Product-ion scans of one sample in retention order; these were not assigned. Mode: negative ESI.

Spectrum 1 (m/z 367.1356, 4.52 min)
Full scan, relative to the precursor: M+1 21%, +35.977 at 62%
mass_to_charge = [146.045, 102.054, 74.025, 58.032, 43.020];
RelativeIntensity = [999, 179, 30, 44, 26];

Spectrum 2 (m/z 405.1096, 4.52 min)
mass_to_charge = [219.108, 218.103, 148.045, 147.045, 146.084, 146.057, 146.042, 88.041, 71.050, 71.012];
RelativeIntensity = [39, 999, 39, 58, 299, 39, 58, 910, 39, 39];

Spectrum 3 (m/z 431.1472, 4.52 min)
mass_to_charge = [408.130, 318.097, 307.082, 228.073, 217.048, 187.099, 187.035, 169.029, 145.033, 85.010];
RelativeIntensity = [418, 313, 418, 313, 313, 313, 313, 313, 999, 313];

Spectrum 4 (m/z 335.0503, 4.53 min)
mass_to_charge = [148.042, 147.045, 146.035, 130.086, 102.051, 100.046, 100.039, 68.998, 46.997];
RelativeIntensity = [835, 71, 35, 142, 35, 71, 142, 71, 999];

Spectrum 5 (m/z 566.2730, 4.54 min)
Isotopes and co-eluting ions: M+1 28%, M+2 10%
mass_to_charge = [566.270, 549.260, 549.237, 459.184, 240.085, 218.107, 207.093, 206.005, 195.087, 88.039];
RelativeIntensity = [999, 221, 133, 177, 88, 864, 88, 88, 133, 221];

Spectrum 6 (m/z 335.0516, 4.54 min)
mass_to_charge = [164.070, 148.044, 130.084, 114.018, 112.981, 100.044, 70.032, 46.997];
RelativeIntensity = [20, 693, 20, 20, 20, 131, 20, 999];

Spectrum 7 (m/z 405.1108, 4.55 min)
mass_to_charge = [303.033, 240.081, 218.103, 164.025, 160.063, 148.042, 146.079, 116.024, 88.040, 71.016];
RelativeIntensity = [42, 42, 851, 21, 42, 42, 400, 21, 999, 84];

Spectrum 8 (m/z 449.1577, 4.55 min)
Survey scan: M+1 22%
mass_to_charge = [449.161, 348.110, 247.061, 228.067, 217.050, 187.037, 145.031, 142.052, 85.012, 83.017];
RelativeIntensity = [434, 887, 999, 240, 417, 198, 298, 279, 146, 94];

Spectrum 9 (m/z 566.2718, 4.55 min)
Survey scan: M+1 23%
mass_to_charge = [566.270, 549.237, 449.176, 449.140, 348.102, 301.121, 247.070, 217.052, 187.037, 142.048];
RelativeIntensity = [999, 107, 107, 107, 378, 107, 320, 107, 107, 107];

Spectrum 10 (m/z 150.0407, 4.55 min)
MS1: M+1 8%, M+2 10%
mass_to_charge = [48.995, 48.845, 47.000];
RelativeIntensity = [999, 91, 183];

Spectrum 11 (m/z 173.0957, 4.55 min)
mass_to_charge = [131.085];
RelativeIntensity = [999];

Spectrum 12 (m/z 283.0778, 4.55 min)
mass_to_charge = [61.991];
RelativeIntensity = [999];

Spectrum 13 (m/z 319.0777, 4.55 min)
mass_to_charge = [218.106, 148.047, 146.086, 130.084, 100.043, 98.028, 88.040, 61.988, 48.991, 46.998];
RelativeIntensity = [103, 689, 158, 160, 77, 77, 211, 103, 51, 999];

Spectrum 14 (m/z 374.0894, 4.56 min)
mass_to_charge = [160.061, 152.998, 117.016, 116.032, 98.022, 96.965, 88.037, 78.958, 74.024, 59.013];
RelativeIntensity = [170, 999, 42, 127, 42, 42, 42, 170, 85, 42];

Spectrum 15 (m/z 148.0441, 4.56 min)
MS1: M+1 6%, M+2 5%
mass_to_charge = [46.999];
RelativeIntensity = [999];

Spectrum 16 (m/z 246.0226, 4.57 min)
mass_to_charge = [148.043, 100.037, 84.016, 74.027, 59.014, 46.996];
RelativeIntensity = [79, 46, 30, 30, 30, 999];

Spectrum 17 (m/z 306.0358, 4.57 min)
mass_to_charge = [186.039, 148.049, 148.033, 114.015, 100.043, 88.039, 85.005, 84.009, 59.017, 46.998];
RelativeIntensity = [124, 620, 124, 124, 372, 124, 124, 124, 124, 999];

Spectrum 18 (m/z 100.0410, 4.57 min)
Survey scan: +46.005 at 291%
mass_to_charge = [42.003];
RelativeIntensity = [999];

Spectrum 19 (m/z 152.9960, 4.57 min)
mass_to_charge = [152.996, 78.959];
RelativeIntensity = [22, 999];

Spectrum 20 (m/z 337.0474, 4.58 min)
mass_to_charge = [160.065, 150.035, 148.045, 116.036, 100.044, 59.013, 48.990, 46.998];
RelativeIntensity = [407, 543, 999, 271, 407, 407, 271, 679];

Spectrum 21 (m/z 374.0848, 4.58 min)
mass_to_charge = [160.068, 160.056, 152.998, 148.045, 116.032, 98.022, 96.968, 78.958, 74.026, 72.043];
RelativeIntensity = [146, 146, 999, 36, 146, 36, 36, 73, 73, 36];

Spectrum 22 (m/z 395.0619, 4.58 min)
mass_to_charge = [395.065, 160.070, 154.055, 152.996, 148.047, 130.054, 100.039, 78.959, 59.014, 46.997];
RelativeIntensity = [999, 200, 200, 599, 799, 200, 200, 200, 400, 599];

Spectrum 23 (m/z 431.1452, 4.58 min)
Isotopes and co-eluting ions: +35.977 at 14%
mass_to_charge = [343.168, 330.100, 218.103, 160.063, 146.079, 145.033, 142.048, 88.039, 85.013, 74.020];
RelativeIntensity = [999, 666, 999, 999, 666, 999, 666, 666, 666, 333];

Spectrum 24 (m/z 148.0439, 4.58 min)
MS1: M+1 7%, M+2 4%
mass_to_charge = [46.999];
RelativeIntensity = [999];

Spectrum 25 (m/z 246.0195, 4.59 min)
mass_to_charge = [148.050, 130.084, 100.037, 96.969, 85.005, 61.986, 59.014, 48.992, 46.999, 43.018];
RelativeIntensity = [105, 21, 63, 21, 21, 21, 63, 21, 999, 21];

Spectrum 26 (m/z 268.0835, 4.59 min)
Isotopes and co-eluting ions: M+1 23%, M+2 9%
mass_to_charge = [180.070, 180.051, 130.080, 115.014, 100.039, 74.027, 59.015, 44.016];
RelativeIntensity = [500, 500, 500, 500, 500, 999, 500, 500];

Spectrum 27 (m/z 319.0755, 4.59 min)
mass_to_charge = [218.105, 148.045, 146.084, 130.084, 100.041, 88.044, 86.027, 72.991, 61.991, 46.996];
RelativeIntensity = [67, 999, 101, 67, 169, 101, 34, 34, 67, 935];

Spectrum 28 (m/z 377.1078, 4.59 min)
mass_to_charge = [148.042, 142.050, 119.039, 101.025, 101.016, 100.044, 89.029, 83.013, 59.014, 46.997];
RelativeIntensity = [999, 24, 121, 87, 24, 148, 49, 24, 49, 37];

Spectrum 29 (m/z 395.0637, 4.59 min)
mass_to_charge = [174.079, 148.044, 132.063, 130.086, 130.054, 85.009, 78.962, 59.014, 48.996, 46.998];
RelativeIntensity = [365, 999, 182, 365, 182, 182, 182, 182, 182, 912];

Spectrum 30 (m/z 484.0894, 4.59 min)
mass_to_charge = [484.088, 454.262, 395.051, 319.020, 319.005, 313.093, 174.077, 148.042, 46.998];
RelativeIntensity = [999, 75, 75, 38, 38, 38, 75, 150, 38];

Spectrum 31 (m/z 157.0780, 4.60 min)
mass_to_charge = [59.014];
RelativeIntensity = [999];

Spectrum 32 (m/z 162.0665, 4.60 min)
mass_to_charge = [100.027, 98.025, 81.104, 76.031, 76.027, 74.032, 61.989, 59.017, 41.996, 41.006];
RelativeIntensity = [666, 666, 333, 666, 666, 999, 333, 999, 333, 333];

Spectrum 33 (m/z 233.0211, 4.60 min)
mass_to_charge = [61.991, 59.017, 46.997];
RelativeIntensity = [999, 142, 214];

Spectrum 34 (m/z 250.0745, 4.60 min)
mass_to_charge = [178.030, 148.047, 147.948, 121.029, 103.017, 73.015, 61.993, 61.989];
RelativeIntensity = [250, 250, 250, 250, 749, 999, 250, 500];

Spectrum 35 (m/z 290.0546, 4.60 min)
mass_to_charge = [148.040, 74.029, 46.998];
RelativeIntensity = [500, 999, 999];

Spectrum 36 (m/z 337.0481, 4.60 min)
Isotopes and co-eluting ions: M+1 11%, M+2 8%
mass_to_charge = [150.051, 150.039, 148.045, 116.036, 111.017, 100.041, 59.016, 48.991, 46.995];
RelativeIntensity = [243, 999, 990, 243, 122, 243, 487, 365, 608];

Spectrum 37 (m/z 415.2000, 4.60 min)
mass_to_charge = [415.203, 148.045, 142.053, 119.037, 116.070, 113.074, 101.023, 100.044, 89.022, 59.017];
RelativeIntensity = [35, 999, 35, 87, 64, 35, 35, 102, 26, 35];

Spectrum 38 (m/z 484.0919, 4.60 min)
mass_to_charge = [415.212, 415.186, 319.003, 287.033, 199.036, 169.099, 148.042, 130.078, 116.065, 116.033];
RelativeIntensity = [250, 250, 250, 250, 250, 250, 999, 250, 500, 250];

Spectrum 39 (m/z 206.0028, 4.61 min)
mass_to_charge = [46.994];
RelativeIntensity = [999];

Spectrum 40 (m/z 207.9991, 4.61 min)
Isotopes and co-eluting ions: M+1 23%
mass_to_charge = [118.032, 100.037, 78.958, 59.013, 46.997];
RelativeIntensity = [112, 112, 112, 112, 999];

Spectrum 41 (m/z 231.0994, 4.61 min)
mass_to_charge = [112.039, 101.069, 88.040, 86.020, 74.027, 74.023, 61.989, 58.028, 46.998];
RelativeIntensity = [250, 500, 999, 250, 250, 500, 250, 250, 749];

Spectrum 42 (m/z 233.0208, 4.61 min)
mass_to_charge = [74.026, 61.988, 60.013, 59.016, 59.010, 46.997, 45.993];
RelativeIntensity = [57, 999, 57, 228, 114, 57, 57];

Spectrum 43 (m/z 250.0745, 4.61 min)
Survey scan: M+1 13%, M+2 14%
mass_to_charge = [233.149, 150.037, 129.932, 121.029, 103.022, 73.010, 61.985, 48.991, 46.994];
RelativeIntensity = [151, 151, 151, 302, 999, 604, 151, 151, 151];

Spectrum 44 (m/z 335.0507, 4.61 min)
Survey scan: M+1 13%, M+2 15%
mass_to_charge = [148.044, 100.040, 46.996];
RelativeIntensity = [763, 93, 999];

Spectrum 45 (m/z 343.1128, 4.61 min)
mass_to_charge = [160.059, 148.049, 122.980, 116.033, 100.040, 74.031, 74.021, 73.039, 72.046, 46.997];
RelativeIntensity = [366, 999, 113, 767, 113, 170, 57, 57, 57, 57];

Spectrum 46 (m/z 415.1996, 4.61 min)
mass_to_charge = [371.206, 323.210, 187.108, 184.049, 160.059, 148.044, 132.044, 116.071, 113.071, 72.007];
RelativeIntensity = [240, 240, 481, 361, 240, 361, 120, 999, 240, 120];

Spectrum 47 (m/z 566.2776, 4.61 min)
mass_to_charge = [549.234, 484.104, 484.079, 415.198, 395.068, 379.087, 301.135, 160.063, 148.042, 146.053];
RelativeIntensity = [999, 799, 399, 399, 399, 399, 399, 200, 200, 200];

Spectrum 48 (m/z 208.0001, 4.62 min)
mass_to_charge = [48.991, 46.999];
RelativeIntensity = [162, 999];

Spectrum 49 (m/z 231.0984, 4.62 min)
mass_to_charge = [112.045, 88.035, 87.015, 85.945, 83.928, 74.028, 59.016, 57.036, 47.997, 46.997];
RelativeIntensity = [999, 500, 500, 500, 500, 999, 500, 500, 999, 999];

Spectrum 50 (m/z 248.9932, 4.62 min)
mass_to_charge = [164.084, 149.042, 105.038, 105.032, 88.036, 61.990, 46.996];
RelativeIntensity = [39, 39, 39, 39, 79, 999, 39];

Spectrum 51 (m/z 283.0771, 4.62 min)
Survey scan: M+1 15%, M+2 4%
mass_to_charge = [61.989];
RelativeIntensity = [999];

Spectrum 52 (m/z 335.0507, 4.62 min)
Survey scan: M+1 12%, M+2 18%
mass_to_charge = [148.045, 147.047, 100.036, 46.998];
RelativeIntensity = [999, 22, 54, 856];

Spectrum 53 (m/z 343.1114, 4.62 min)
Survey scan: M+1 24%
mass_to_charge = [283.258, 160.058, 154.063, 148.045, 116.035, 100.039, 74.023, 72.042];
RelativeIntensity = [59, 176, 59, 999, 293, 59, 293, 59];

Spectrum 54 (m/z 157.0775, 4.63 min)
mass_to_charge = [59.015];
RelativeIntensity = [999];

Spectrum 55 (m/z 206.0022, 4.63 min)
mass_to_charge = [148.037, 59.015, 46.998];
RelativeIntensity = [102, 614, 999];

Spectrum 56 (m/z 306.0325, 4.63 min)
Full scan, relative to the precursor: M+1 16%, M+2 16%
mass_to_charge = [246.008, 186.133, 186.123, 186.037, 156.030, 148.040, 100.040, 85.003, 58.996, 46.997];
RelativeIntensity = [94, 94, 283, 94, 94, 377, 189, 94, 94, 999];

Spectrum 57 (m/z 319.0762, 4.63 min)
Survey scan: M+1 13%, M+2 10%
mass_to_charge = [148.044, 130.083, 100.039, 98.026, 88.040, 46.996];
RelativeIntensity = [999, 28, 124, 43, 28, 712];

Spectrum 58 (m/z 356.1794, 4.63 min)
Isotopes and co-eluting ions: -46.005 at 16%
mass_to_charge = [296.104, 239.091, 150.056, 149.049, 148.045, 128.038, 114.057, 74.026, 72.010, 59.012];
RelativeIntensity = [666, 666, 666, 666, 999, 999, 999, 333, 333, 333];

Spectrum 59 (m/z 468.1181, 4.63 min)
mass_to_charge = [219.104, 219.073, 218.107, 218.094, 208.002, 184.110, 157.083, 148.038, 88.045, 88.035];
RelativeIntensity = [999, 666, 666, 666, 666, 333, 666, 666, 333, 333];

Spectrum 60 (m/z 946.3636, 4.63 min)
mass_to_charge = [946.355, 468.097, 206.003];
RelativeIntensity = [999, 40, 40];

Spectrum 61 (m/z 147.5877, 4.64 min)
mass_to_charge = [46.999];
RelativeIntensity = [999];

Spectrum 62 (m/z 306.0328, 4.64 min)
mass_to_charge = [246.008, 229.974, 156.032, 148.045, 84.999, 84.013, 59.012, 46.995];
RelativeIntensity = [365, 182, 182, 547, 182, 182, 182, 999];

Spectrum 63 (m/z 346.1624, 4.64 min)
mass_to_charge = [186.120, 148.052, 128.038, 127.024, 126.019, 116.076, 111.022, 81.044, 74.027, 46.992];
RelativeIntensity = [500, 999, 749, 250, 250, 500, 500, 250, 500, 250];

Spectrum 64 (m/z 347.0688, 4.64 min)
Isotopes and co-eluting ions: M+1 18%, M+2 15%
mass_to_charge = [272.119, 160.065, 148.040, 128.036, 116.071, 116.033, 100.037, 46.997];
RelativeIntensity = [40, 80, 179, 999, 40, 40, 40, 248];

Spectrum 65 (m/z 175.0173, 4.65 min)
mass_to_charge = [59.015, 57.032];
RelativeIntensity = [999, 333];

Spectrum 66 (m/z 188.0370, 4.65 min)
mass_to_charge = [58.028, 46.996, 41.997];
RelativeIntensity = [999, 999, 999];

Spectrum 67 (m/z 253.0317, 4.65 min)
mass_to_charge = [148.037, 128.035, 116.067, 100.008, 86.023, 85.040, 77.012, 74.024, 74.006, 72.991];
RelativeIntensity = [333, 666, 666, 999, 333, 666, 666, 333, 333, 333];

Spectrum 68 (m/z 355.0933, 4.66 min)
mass_to_charge = [250.085, 235.071, 168.020, 148.037, 59.014];
RelativeIntensity = [999, 999, 500, 500, 500];

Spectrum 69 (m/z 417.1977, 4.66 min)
mass_to_charge = [373.171, 343.162, 343.154, 160.052, 148.042, 145.063, 115.048, 104.035, 88.044, 59.012];
RelativeIntensity = [999, 999, 666, 333, 666, 333, 333, 333, 999, 333];

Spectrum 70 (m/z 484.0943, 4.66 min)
mass_to_charge = [242.072, 218.100, 148.040, 115.048];
RelativeIntensity = [333, 333, 999, 333];

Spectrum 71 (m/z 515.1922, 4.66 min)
mass_to_charge = [515.188, 325.115, 281.133, 227.115, 211.073, 189.080, 189.066, 148.040, 129.037, 113.036];
RelativeIntensity = [500, 500, 500, 500, 500, 250, 999, 250, 250, 500];

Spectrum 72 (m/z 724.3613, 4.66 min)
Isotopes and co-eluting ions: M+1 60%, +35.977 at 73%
mass_to_charge = [724.356, 706.343, 695.362, 695.340, 694.366, 694.333, 319.068, 283.984, 227.113, 189.070];
RelativeIntensity = [565, 424, 282, 282, 999, 905, 141, 141, 141, 141];

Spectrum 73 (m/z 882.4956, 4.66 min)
mass_to_charge = [882.493, 838.459, 724.382, 724.341, 706.325, 695.355, 694.355, 694.333, 496.101];
RelativeIntensity = [999, 89, 45, 89, 45, 45, 89, 45, 45];

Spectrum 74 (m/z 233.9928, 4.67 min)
mass_to_charge = [144.068, 128.033, 89.018, 74.028, 74.021, 61.988, 59.011];
RelativeIntensity = [333, 999, 666, 666, 333, 999, 333];

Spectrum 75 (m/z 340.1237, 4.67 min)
mass_to_charge = [148.044, 128.035, 119.036, 116.039, 116.033, 113.023, 89.026, 74.022, 71.011, 59.017];
RelativeIntensity = [63, 999, 314, 63, 63, 63, 193, 63, 63, 95];

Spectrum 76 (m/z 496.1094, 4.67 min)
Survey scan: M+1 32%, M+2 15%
mass_to_charge = [496.114, 315.027, 160.059, 142.052, 128.036, 119.033, 116.033, 101.022, 100.036, 74.027];
RelativeIntensity = [28, 28, 97, 28, 999, 28, 28, 28, 28, 28];

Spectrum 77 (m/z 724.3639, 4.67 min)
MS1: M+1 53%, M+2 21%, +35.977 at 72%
mass_to_charge = [706.359, 695.356, 694.359, 692.339, 566.281, 537.280, 526.244, 496.111, 315.022, 128.033];
RelativeIntensity = [270, 270, 999, 90, 90, 90, 90, 90, 90, 90];

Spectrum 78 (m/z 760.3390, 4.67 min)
mass_to_charge = [760.334, 724.368, 707.357, 706.370, 695.341, 694.382, 694.348, 673.469, 556.274, 526.257];
RelativeIntensity = [359, 852, 179, 179, 90, 267, 999, 90, 90, 90];

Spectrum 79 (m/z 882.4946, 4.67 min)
mass_to_charge = [852.441, 838.464, 838.431, 760.531, 760.342, 724.338, 695.960, 694.352, 526.257];
RelativeIntensity = [250, 500, 250, 250, 250, 500, 250, 999, 250];

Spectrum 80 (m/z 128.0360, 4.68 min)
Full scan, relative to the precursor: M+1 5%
mass_to_charge = [128.035, 82.029];
RelativeIntensity = [999, 666];

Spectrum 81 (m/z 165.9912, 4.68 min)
mass_to_charge = [108.021];
RelativeIntensity = [999];

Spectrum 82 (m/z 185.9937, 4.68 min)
mass_to_charge = [63.958];
RelativeIntensity = [999];

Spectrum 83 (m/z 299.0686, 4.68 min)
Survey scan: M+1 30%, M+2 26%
mass_to_charge = [173.013, 130.075, 128.033, 119.039, 74.027, 59.013, 46.996];
RelativeIntensity = [250, 250, 749, 500, 250, 999, 250];

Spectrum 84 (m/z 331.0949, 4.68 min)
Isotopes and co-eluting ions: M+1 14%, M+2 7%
mass_to_charge = [160.059, 148.045, 128.033, 116.036, 100.041, 59.015, 46.997];
RelativeIntensity = [29, 403, 999, 29, 43, 29, 485];

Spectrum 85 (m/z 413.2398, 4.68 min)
mass_to_charge = [383.227, 219.926, 217.008, 173.054, 160.063, 148.044, 128.036, 104.040, 88.043, 59.016];
RelativeIntensity = [345, 115, 230, 115, 230, 345, 999, 115, 115, 115];

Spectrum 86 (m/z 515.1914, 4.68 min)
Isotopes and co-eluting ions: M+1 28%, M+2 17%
mass_to_charge = [515.195, 325.125, 227.109, 211.071, 189.072, 167.087, 156.037, 150.018, 128.032, 113.035];
RelativeIntensity = [182, 182, 182, 182, 999, 182, 91, 91, 91, 91];

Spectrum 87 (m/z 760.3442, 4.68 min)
mass_to_charge = [760.334, 724.368, 706.355, 706.329, 694.385, 694.337, 694.293, 673.458, 319.056, 167.082];
RelativeIntensity = [634, 999, 127, 127, 253, 380, 127, 127, 127, 127];

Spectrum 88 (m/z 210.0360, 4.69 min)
mass_to_charge = [78.959, 67.028, 46.996];
RelativeIntensity = [999, 500, 999];

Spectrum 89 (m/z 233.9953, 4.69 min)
mass_to_charge = [128.039, 89.025, 61.989];
RelativeIntensity = [999, 179, 357];

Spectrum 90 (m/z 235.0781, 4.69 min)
mass_to_charge = [174.049, 172.044, 154.060, 144.046, 136.052, 130.063, 128.030, 110.073, 70.026];
RelativeIntensity = [250, 250, 999, 250, 250, 250, 250, 250, 250];

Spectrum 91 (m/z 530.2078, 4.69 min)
mass_to_charge = [337.023, 331.096, 326.987, 254.073, 160.059, 148.042, 143.053, 128.033, 71.013];
RelativeIntensity = [147, 294, 147, 147, 294, 147, 294, 999, 147];

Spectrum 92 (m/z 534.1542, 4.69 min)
mass_to_charge = [446.176, 429.145, 331.086, 282.098, 265.093, 186.081, 180.074, 164.064, 148.040, 128.033];
RelativeIntensity = [999, 999, 999, 500, 500, 500, 500, 500, 500, 500];

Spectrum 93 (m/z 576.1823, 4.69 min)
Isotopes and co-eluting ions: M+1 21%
mass_to_charge = [490.176, 355.089, 327.000, 250.087, 210.025, 148.035, 119.040];
RelativeIntensity = [250, 999, 250, 250, 250, 250, 250];

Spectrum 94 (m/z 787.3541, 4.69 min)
mass_to_charge = [787.357, 757.403, 751.359, 724.371, 724.345, 694.351, 311.094];
RelativeIntensity = [500, 500, 500, 500, 999, 500, 500];

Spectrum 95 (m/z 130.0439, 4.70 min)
mass_to_charge = [58.027, 42.004];
RelativeIntensity = [333, 999];

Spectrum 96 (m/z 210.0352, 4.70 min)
mass_to_charge = [153.001, 136.060, 134.039, 96.968, 78.960, 59.013];
RelativeIntensity = [333, 333, 333, 333, 999, 333];

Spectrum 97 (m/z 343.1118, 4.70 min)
mass_to_charge = [160.059, 129.040, 128.033, 111.018, 88.039];
RelativeIntensity = [38, 23, 999, 23, 30];

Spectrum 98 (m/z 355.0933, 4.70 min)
mass_to_charge = [266.071, 251.094, 250.093, 235.080, 225.076, 168.028, 160.054, 150.011, 128.038, 59.016];
RelativeIntensity = [51, 51, 101, 152, 51, 101, 51, 51, 999, 51];

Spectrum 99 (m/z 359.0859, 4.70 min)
mass_to_charge = [160.063, 128.035];
RelativeIntensity = [75, 999];

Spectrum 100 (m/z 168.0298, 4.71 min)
mass_to_charge = [100.037, 59.018];
RelativeIntensity = [333, 999];

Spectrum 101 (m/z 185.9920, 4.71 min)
mass_to_charge = [128.035];
RelativeIntensity = [999];

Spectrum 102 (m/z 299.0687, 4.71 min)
mass_to_charge = [173.022, 173.013, 156.985, 128.033, 116.036, 78.921, 74.028, 59.015];
RelativeIntensity = [250, 500, 250, 500, 500, 250, 500, 999];

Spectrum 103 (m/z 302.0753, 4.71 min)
mass_to_charge = [186.127, 166.043, 150.020, 141.065, 129.104, 128.040, 80.918, 61.992];
RelativeIntensity = [200, 200, 200, 200, 200, 999, 599, 200];

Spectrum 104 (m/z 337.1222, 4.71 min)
mass_to_charge = [225.021, 154.060, 150.020, 148.045, 116.035, 111.021, 110.989, 78.958, 74.027, 42.001];
RelativeIntensity = [54, 40, 40, 40, 508, 999, 66, 67, 298, 54];

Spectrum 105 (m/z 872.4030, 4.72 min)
mass_to_charge = [872.392, 828.368, 331.094, 116.038, 111.023, 74.022];
RelativeIntensity = [999, 40, 40, 81, 122, 40];

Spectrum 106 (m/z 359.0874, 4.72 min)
mass_to_charge = [160.061, 128.035];
RelativeIntensity = [37, 999];

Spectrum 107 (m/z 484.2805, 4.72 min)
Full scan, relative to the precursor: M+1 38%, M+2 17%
mass_to_charge = [466.260, 454.262, 414.202, 299.171, 281.162, 170.096, 170.091, 114.022, 108.904, 96.007];
RelativeIntensity = [418, 999, 279, 558, 279, 279, 279, 279, 279, 139];

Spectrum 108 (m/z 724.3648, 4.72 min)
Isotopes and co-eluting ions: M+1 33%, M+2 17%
mass_to_charge = [724.365, 695.341, 694.382, 694.352, 537.271, 526.270, 484.274, 454.271, 454.253, 427.061];
RelativeIntensity = [518, 259, 259, 999, 130, 259, 130, 130, 259, 130];

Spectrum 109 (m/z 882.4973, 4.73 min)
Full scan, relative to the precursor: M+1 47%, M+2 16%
mass_to_charge = [882.486, 852.404, 838.493, 838.476, 838.419, 724.353, 694.337, 537.274, 343.118, 218.020];
RelativeIntensity = [999, 21, 21, 43, 21, 43, 32, 11, 11, 11];

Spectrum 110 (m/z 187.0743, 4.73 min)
mass_to_charge = [115.024, 89.025];
RelativeIntensity = [999, 999];

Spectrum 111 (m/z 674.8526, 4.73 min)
mass_to_charge = [665.847, 660.358, 660.340, 659.846, 492.144, 164.068, 147.048, 147.040, 128.036];
RelativeIntensity = [500, 250, 500, 999, 250, 250, 250, 250, 500];

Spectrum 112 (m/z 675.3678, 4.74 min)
mass_to_charge = [666.333, 660.849, 660.344, 504.161, 492.163, 492.138, 484.224, 476.105, 341.169, 127.044];
RelativeIntensity = [202, 303, 999, 202, 202, 303, 202, 101, 101, 101];

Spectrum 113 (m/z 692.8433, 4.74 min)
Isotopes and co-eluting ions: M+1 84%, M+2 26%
mass_to_charge = [674.848, 659.827, 510.110, 500.936, 494.144, 488.190, 315.040, 160.059];
RelativeIntensity = [999, 500, 500, 500, 999, 500, 999, 500];

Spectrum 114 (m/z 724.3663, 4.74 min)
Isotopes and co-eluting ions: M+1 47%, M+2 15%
mass_to_charge = [706.343, 695.347, 694.347, 662.317, 537.270, 526.247, 343.126, 343.095, 298.143, 128.033];
RelativeIntensity = [160, 128, 999, 64, 64, 64, 128, 64, 64, 64];

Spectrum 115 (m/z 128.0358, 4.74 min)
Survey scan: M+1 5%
mass_to_charge = [82.034];
RelativeIntensity = [999];

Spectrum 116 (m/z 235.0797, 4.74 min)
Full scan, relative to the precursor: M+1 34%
mass_to_charge = [148.045, 136.054, 109.014];
RelativeIntensity = [500, 999, 500];

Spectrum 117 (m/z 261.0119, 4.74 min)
mass_to_charge = [129.038, 128.035, 127.048, 61.991, 47.995, 46.995];
RelativeIntensity = [91, 91, 30, 999, 30, 30];

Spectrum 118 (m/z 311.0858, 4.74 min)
mass_to_charge = [142.046, 131.094, 130.083, 128.036, 90.027, 89.026, 87.007, 59.017];
RelativeIntensity = [178, 178, 356, 999, 533, 711, 178, 711];

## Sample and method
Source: Homo sapiens
Acquired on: ABI Sciex 6600 TripleTOF
Material: Cultured cells
Strain: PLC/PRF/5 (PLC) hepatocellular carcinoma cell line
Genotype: wild type
Sample: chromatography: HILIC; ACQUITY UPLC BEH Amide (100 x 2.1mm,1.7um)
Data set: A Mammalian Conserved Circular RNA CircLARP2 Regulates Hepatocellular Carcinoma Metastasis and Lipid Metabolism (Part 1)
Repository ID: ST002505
